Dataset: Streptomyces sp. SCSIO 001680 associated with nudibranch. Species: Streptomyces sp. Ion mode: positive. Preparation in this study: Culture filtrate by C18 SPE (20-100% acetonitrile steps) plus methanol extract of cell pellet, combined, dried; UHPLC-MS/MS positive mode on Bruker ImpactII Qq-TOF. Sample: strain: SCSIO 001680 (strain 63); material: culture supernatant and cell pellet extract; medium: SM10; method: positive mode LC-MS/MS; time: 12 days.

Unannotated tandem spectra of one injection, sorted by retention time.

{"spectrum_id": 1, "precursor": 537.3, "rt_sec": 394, "mz": [202.2, 244.2, 258.2, 260.2, 323.2, 373.2, 390.3, 422.3], "i": [9, 32, 22, 4, 3, 10, 31, 100]}

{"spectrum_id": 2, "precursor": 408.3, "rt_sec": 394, "mz": [82.2, 146.1, 171.1, 186.1, 211.1, 242.2, 284.2, 309.2, 334.2, 376.3, 408.3], "i": [6, 14, 11, 4, 8, 8, 31, 18, 11, 100, 66]}

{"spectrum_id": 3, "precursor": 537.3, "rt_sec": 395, "mz": [138.2, 202.2, 244.2, 258.2, 390.3, 422.3], "i": [4, 8, 29, 21, 32, 100]}

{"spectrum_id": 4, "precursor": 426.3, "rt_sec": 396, "mz": [81.2, 92.1, 95.2, 116.1, 126.2, 161.1, 179.1, 206.2, 226.1, 230.2, 241.1, 248.2, 333.2, 365.2, 376.3, 394.3, 424.3, 426.3], "i": [5, 7, 5, 4, 4, 4, 14, 65, 10, 9, 13, 67, 4, 13, 7, 11, 15, 100]}

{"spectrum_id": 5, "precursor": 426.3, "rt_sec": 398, "mz": [92.1, 116.1, 126.2, 179.1, 206.2, 226.1, 241.1, 248.2, 318.2, 365.2, 377.2, 394.3, 424.3, 426.3], "i": [7, 5, 5, 12, 58, 13, 10, 58, 5, 13, 11, 13, 21, 100]}

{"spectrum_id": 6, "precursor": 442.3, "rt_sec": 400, "mz": [94.1, 121.1, 138.2, 147.1, 170.1, 214.1, 232.1, 284.2, 317.2, 326.2, 343.2, 351.2, 392.2, 410.3, 424.3, 442.3], "i": [18, 15, 34, 11, 6, 11, 5, 7, 7, 6, 8, 7, 9, 29, 11, 100]}

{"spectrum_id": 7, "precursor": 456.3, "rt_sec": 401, "mz": [112.1, 126.2, 230.2, 283.2, 285.2, 311.2, 327.2, 338.2, 350.2, 366.2, 375.2, 392.2, 424.3], "i": [4, 5, 5, 5, 8, 5, 12, 6, 12, 71, 10, 33, 100]}

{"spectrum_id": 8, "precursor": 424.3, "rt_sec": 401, "mz": [120.1, 202.2, 244.2, 366.2, 390.3, 392.2, 422.3, 424.3], "i": [11, 5, 11, 7, 10, 20, 22, 100]}

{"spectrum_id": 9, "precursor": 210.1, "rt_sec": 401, "mz": [100.2, 120.2, 148.1, 208.1, 210.1], "i": [7, 8, 22, 24, 100]}

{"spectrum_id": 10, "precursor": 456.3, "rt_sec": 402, "mz": [112.1, 228.2, 230.2, 259.2, 285.2, 297.2, 305.2, 311.2, 321.2, 324.2, 327.2, 333.2, 338.2, 347.2, 350.2, 366.2, 375.2, 392.2, 407.2, 424.3, 456.3], "i": [3, 3, 5, 4, 11, 3, 3, 5, 4, 10, 12, 3, 7, 6, 11, 85, 10, 35, 12, 100, 14]}

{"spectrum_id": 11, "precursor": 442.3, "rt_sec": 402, "mz": [121.1, 135.2, 147.1, 172.1, 214.1, 317.2, 343.2, 410.3, 424.3, 442.3], "i": [17, 19, 18, 4, 26, 14, 14, 18, 6, 100]}

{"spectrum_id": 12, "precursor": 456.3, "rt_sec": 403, "mz": [228.2, 230.2, 259.2, 283.2, 285.2, 295.2, 305.2, 311.2, 321.2, 324.2, 327.2, 338.2, 350.2, 364.3, 366.2, 375.2, 392.2, 407.2, 424.3, 456.3], "i": [4, 4, 4, 5, 13, 3, 3, 6, 4, 9, 12, 6, 11, 4, 85, 13, 38, 12, 100, 13]}

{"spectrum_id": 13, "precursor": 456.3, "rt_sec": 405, "mz": [112.1, 241.2, 259.2, 285.2, 297.2, 305.2, 311.2, 321.2, 324.2, 327.2, 333.2, 347.2, 350.2, 366.2, 375.2, 379.3, 392.2, 424.3, 456.3], "i": [2, 4, 4, 12, 3, 3, 5, 4, 11, 12, 3, 6, 12, 86, 10, 4, 41, 100, 11]}

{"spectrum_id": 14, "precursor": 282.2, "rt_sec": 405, "mz": [81.2, 95.2, 194.2, 236.2, 264.2, 282.2], "i": [6, 7, 5, 30, 32, 100]}

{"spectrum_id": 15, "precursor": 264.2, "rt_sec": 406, "mz": [81.2, 96.1, 108.1, 110.1, 122.1, 134.1, 148.1, 150.1, 162.1, 204.2, 220.2, 246.2, 264.2], "i": [2, 3, 3, 3, 7, 9, 6, 3, 4, 23, 4, 52, 100]}

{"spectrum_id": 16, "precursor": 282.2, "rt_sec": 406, "mz": [70.2, 81.2, 95.2, 105.1, 121.2, 131.2, 218.2, 236.2, 264.2, 282.2], "i": [3, 4, 5, 4, 3, 2, 4, 32, 36, 100]}

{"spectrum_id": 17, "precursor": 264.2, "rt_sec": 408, "mz": [109.1, 122.1, 134.1, 148.1, 150.1, 162.1, 204.2, 246.2, 264.2], "i": [3, 11, 13, 7, 3, 6, 31, 64, 100]}

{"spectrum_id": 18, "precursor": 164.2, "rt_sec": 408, "mz": [77.1, 94.1, 107.1, 122.2, 135.1, 164.2], "i": [4, 14, 38, 54, 12, 100]}

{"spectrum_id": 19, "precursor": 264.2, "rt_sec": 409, "mz": [81.2, 122.1, 134.1, 148.1, 150.1, 162.1, 204.2, 246.2, 264.2], "i": [3, 8, 11, 8, 4, 4, 28, 63, 100]}

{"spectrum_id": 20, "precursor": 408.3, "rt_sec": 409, "mz": [106.1, 120.2, 160.2, 188.2, 230.2, 408.3], "i": [4, 14, 3, 45, 100, 42]}

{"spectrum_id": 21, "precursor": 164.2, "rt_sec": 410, "mz": [77.1, 94.1, 107.1, 120.2, 122.2, 135.1, 164.2], "i": [1, 16, 19, 5, 49, 5, 100]}

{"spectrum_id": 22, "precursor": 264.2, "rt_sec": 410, "mz": [95.2, 108.1, 122.1, 134.1, 148.1, 204.2, 246.2, 264.2], "i": [3, 4, 10, 10, 7, 30, 58, 100]}

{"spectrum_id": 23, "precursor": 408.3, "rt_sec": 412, "mz": [106.1, 120.2, 188.2, 230.2, 408.3], "i": [5, 13, 47, 100, 47]}

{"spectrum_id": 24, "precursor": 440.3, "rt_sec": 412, "mz": [94.1, 95.2, 110.1, 177.1, 195.1, 209.1, 223.2, 235.2, 249.2, 289.2, 321.2, 331.2, 347.2, 359.2, 363.3, 379.3, 391.3, 423.3, 440.3], "i": [3, 3, 40, 15, 10, 8, 6, 6, 3, 17, 28, 13, 10, 16, 36, 9, 30, 100, 45]}

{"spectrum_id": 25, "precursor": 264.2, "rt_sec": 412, "mz": [95.2, 108.1, 122.1, 134.1, 148.1, 150.1, 162.1, 204.2, 246.2, 264.2], "i": [3, 4, 9, 12, 8, 4, 6, 33, 71, 100]}

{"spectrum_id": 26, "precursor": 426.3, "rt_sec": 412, "mz": [80.1, 95.2, 120.2, 146.1, 174.1, 198.2, 226.2, 244.2, 286.2, 318.2, 394.3, 426.3], "i": [4, 4, 4, 6, 9, 7, 17, 49, 30, 100, 50, 96]}

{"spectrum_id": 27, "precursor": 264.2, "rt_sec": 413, "mz": [91.1, 95.2, 108.1, 119.2, 122.1, 131.2, 134.1, 136.1, 148.1, 150.1, 162.1, 164.2, 204.2, 220.2, 246.2, 264.2], "i": [2, 3, 4, 2, 8, 1, 11, 4, 8, 4, 5, 2, 31, 6, 68, 100]}

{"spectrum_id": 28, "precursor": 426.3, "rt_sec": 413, "mz": [80.1, 106.1, 146.1, 174.1, 198.2, 226.2, 244.2, 246.2, 268.2, 286.2, 300.2, 318.2, 376.3, 394.3, 426.3], "i": [5, 3, 7, 12, 9, 18, 57, 7, 7, 42, 16, 97, 24, 50, 100]}

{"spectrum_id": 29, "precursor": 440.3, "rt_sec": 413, "mz": [81.2, 110.1, 135.2, 177.1, 221.1, 223.2, 235.2, 289.2, 321.2, 331.2, 347.2, 359.2, 363.3, 391.2, 423.3, 440.3], "i": [3, 41, 4, 20, 12, 7, 9, 17, 31, 16, 10, 14, 31, 27, 100, 44]}

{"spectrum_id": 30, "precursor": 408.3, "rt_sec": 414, "mz": [82.2, 120.2, 188.2, 230.2, 408.3], "i": [2, 17, 52, 100, 48]}

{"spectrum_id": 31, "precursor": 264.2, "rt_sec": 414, "mz": [81.2, 95.2, 108.1, 119.2, 122.1, 134.1, 136.1, 148.1, 150.1, 162.1, 190.2, 204.2, 220.2, 246.2, 264.2], "i": [2, 2, 4, 2, 8, 14, 7, 10, 4, 5, 2, 35, 7, 73, 100]}

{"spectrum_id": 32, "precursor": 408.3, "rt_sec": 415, "mz": [82.2, 106.1, 120.2, 188.2, 230.2, 408.3], "i": [3, 4, 18, 47, 100, 43]}

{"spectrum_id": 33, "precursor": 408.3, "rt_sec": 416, "mz": [82.2, 106.1, 120.2, 126.2, 134.2, 188.2, 230.2, 408.3], "i": [4, 6, 17, 2, 2, 51, 100, 38]}

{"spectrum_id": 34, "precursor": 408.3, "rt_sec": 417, "mz": [80.1, 82.2, 94.1, 106.1, 120.2, 134.2, 188.2, 230.2, 408.3], "i": [2, 5, 2, 5, 16, 3, 59, 100, 35]}

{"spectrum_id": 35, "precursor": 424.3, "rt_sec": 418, "mz": [94.1, 120.2, 161.1, 230.2, 246.2, 318.2, 424.3], "i": [5, 24, 20, 12, 23, 11, 100]}

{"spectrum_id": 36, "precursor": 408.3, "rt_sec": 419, "mz": [82.2, 106.1, 120.2, 134.2, 148.2, 188.2, 230.2, 408.3], "i": [6, 3, 15, 3, 2, 50, 100, 37]}

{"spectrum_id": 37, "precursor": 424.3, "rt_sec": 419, "mz": [120.2, 161.1, 230.2, 238.1, 246.2, 318.2, 392.2, 424.3], "i": [18, 19, 8, 6, 18, 8, 5, 100]}

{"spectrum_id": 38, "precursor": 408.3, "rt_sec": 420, "mz": [82.2, 106.1, 120.2, 126.2, 132.1, 134.2, 188.2, 230.2, 408.3], "i": [5, 5, 16, 2, 2, 3, 50, 100, 36]}

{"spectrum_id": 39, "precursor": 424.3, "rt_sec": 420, "mz": [94.1, 120.2, 161.1, 230.2, 246.2, 318.2, 394.3, 424.3], "i": [5, 19, 22, 7, 22, 5, 4, 100]}

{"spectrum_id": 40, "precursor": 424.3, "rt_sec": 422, "mz": [94.1, 120.2, 161.1, 177.1, 228.2, 244.2, 246.2, 318.2, 392.2, 424.3], "i": [7, 25, 24, 18, 7, 6, 21, 9, 5, 100]}

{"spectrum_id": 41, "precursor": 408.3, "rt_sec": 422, "mz": [82.2, 106.1, 120.2, 134.2, 188.2, 230.2, 408.3], "i": [4, 5, 17, 3, 49, 100, 45]}

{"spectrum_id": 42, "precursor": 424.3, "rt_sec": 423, "mz": [94.1, 120.2, 134.2, 147.1, 161.1, 177.1, 204.2, 228.2, 244.2, 246.2, 274.2, 318.2, 350.2, 392.2, 422.3, 424.3], "i": [6, 19, 3, 4, 18, 15, 3, 5, 5, 19, 2, 5, 3, 3, 5, 100]}

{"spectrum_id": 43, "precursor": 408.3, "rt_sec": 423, "mz": [82.2, 106.1, 120.2, 128.1, 188.2, 230.2, 408.3], "i": [2, 5, 14, 3, 46, 100, 45]}

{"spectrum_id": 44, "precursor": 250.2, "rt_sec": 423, "mz": [82.2, 94.1, 134.2, 250.2], "i": [16, 17, 3, 100]}

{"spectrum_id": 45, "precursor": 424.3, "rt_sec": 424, "mz": [80.1, 94.1, 120.2, 134.2, 147.1, 148.2, 161.1, 177.1, 205.2, 228.2, 230.2, 238.1, 244.2, 246.2, 286.2, 318.2, 389.2, 392.2, 407.2, 422.3, 424.3], "i": [3, 8, 25, 3, 6, 2, 29, 21, 3, 9, 2, 6, 6, 24, 2, 6, 5, 4, 4, 5, 100]}

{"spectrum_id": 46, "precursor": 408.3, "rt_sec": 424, "mz": [82.2, 106.1, 120.2, 188.2, 230.2, 408.3], "i": [3, 5, 13, 45, 100, 46]}

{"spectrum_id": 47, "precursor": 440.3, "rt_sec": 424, "mz": [138.2, 177.1, 179.1, 222.2, 264.2, 390.2, 422.3, 440.3], "i": [4, 54, 8, 14, 14, 10, 10, 100]}

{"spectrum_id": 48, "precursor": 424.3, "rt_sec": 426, "mz": [94.1, 120.2, 134.2, 147.1, 161.1, 177.1, 205.2, 228.2, 238.1, 244.2, 246.2, 274.2, 286.2, 318.2, 350.2, 390.3, 407.2, 422.3, 424.3], "i": [8, 32, 3, 5, 31, 24, 4, 8, 7, 6, 24, 2, 3, 7, 3, 4, 2, 9, 100]}

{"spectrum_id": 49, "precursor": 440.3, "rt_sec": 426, "mz": [94.1, 116.1, 177.1, 222.2, 264.2, 348.2, 390.2, 422.3, 440.3], "i": [3, 4, 49, 9, 13, 5, 8, 11, 100]}

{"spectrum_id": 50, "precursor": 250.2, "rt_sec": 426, "mz": [82.2, 94.1, 134.2, 250.2], "i": [14, 19, 3, 100]}

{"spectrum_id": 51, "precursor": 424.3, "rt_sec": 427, "mz": [94.1, 120.2, 134.2, 147.1, 161.1, 177.1, 204.2, 228.2, 238.1, 244.2, 246.2, 258.2, 318.2, 348.2, 362.2, 390.2, 422.3, 424.3], "i": [6, 20, 3, 6, 23, 22, 3, 8, 5, 5, 26, 3, 7, 7, 2, 6, 12, 100]}

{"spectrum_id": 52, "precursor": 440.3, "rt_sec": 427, "mz": [94.1, 177.1, 222.2, 264.2, 390.2, 422.3, 440.3], "i": [3, 44, 7, 13, 9, 8, 100]}

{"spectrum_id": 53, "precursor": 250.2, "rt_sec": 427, "mz": [80.1, 82.2, 94.1, 106.1, 134.2, 250.2], "i": [1, 10, 16, 6, 3, 100]}

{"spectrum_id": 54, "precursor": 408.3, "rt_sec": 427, "mz": [82.2, 120.2, 188.2, 230.2, 408.3], "i": [4, 13, 48, 100, 47]}

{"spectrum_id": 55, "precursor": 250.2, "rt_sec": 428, "mz": [80.1, 82.2, 94.1, 95.2, 106.1, 134.2, 250.2], "i": [1, 14, 19, 2, 9, 4, 100]}

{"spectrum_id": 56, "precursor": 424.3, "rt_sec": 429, "mz": [94.1, 120.2, 161.1, 162.1, 177.1, 228.2, 244.2, 246.2, 318.2, 389.2, 422.3, 424.3], "i": [6, 19, 21, 3, 21, 5, 6, 17, 10, 4, 12, 100]}

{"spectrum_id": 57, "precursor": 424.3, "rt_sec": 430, "mz": [94.1, 120.2, 147.1, 161.1, 177.1, 179.1, 204.2, 228.2, 244.2, 246.2, 318.2, 376.3, 392.2, 422.3, 424.3], "i": [7, 23, 9, 27, 28, 4, 4, 9, 17, 27, 18, 5, 5, 17, 100]}

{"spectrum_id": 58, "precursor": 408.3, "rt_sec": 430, "mz": [106.1, 120.2, 188.2, 230.2, 408.3], "i": [5, 16, 46, 100, 51]}

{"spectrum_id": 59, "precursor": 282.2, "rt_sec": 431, "mz": [81.2, 95.2, 194.2, 236.2, 264.2, 282.2], "i": [5, 5, 3, 21, 28, 100]}

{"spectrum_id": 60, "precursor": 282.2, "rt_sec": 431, "mz": [81.2, 95.2, 107.2, 194.2, 236.2, 264.2, 282.2], "i": [4, 6, 5, 3, 19, 28, 100]}
